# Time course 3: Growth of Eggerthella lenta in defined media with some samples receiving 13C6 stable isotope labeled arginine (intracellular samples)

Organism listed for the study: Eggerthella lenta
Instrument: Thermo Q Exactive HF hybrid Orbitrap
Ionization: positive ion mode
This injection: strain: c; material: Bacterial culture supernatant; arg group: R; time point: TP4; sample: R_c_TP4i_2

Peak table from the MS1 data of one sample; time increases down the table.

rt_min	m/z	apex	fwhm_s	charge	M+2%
7.57	60.045	1.4e5	5	-	-
7.57	111.092	1.0e5	5	-	-
7.57	140.996	4.7e4	27	-	-
7.58	215.105	5.4e4	3	-	-
7.58	107.967	4.7e4	8	-	-
7.58	304.893	4.6e4	12	-	-
7.58	80.948	4.6e4	5	-	-
7.59	214.067	1.4e5	5	-	-
7.59	74.098	8.2e4	3	-	-
7.59	216.923	6.3e4	3	-	-
7.59	89.107	4.3e4	8	-	-
7.60	90.977	4.1e5	2	-	-
7.60	214.119	8.8e4	9	-	-
7.60	99.092	4.3e4	37	-	-
7.60	165.064	3.9e4	8	-	-
7.61	116.093	1.8e5	2	-	-
7.61	105.070	1.5e5	39	-	-
7.61	126.055	4.8e4	29	-	-
7.61	109.076	4.5e4	15	-	-
7.61	69.045	3.9e4	13	-	-
7.62	226.045	4.1e5	6	1	-
7.62	231.091	2.3e5	5	-	-
7.62	84.081	1.6e5	22	-	-
7.62	294.033	9.0e4	3	-	-
7.62	198.175	3.8e4	9	-	-
7.63	362.020	1.9e5	5	-	-
7.63	140.068	5.7e4	6	-	-
7.64	430.008	5.9e4	5	-	-
7.64	565.982	4.1e4	4	-	-
7.65	116.063	3.4e5	3	-	-
7.66	498.902	2.0e5	5	-	-
7.66	165.055	1.2e5	7	-	-
7.66	115.718	1.1e5	9	-	-
7.66	143.118	4.6e4	4	-	-
7.66	123.044	4.5e4	4	-	-
7.67	362.927	6.0e5	5	1	-
7.67	294.939	4.6e5	5	-	-
7.67	430.914	4.2e5	5	-	-
7.67	363.997	2.9e5	6	-	-
7.67	218.152	2.5e5	6	-	-
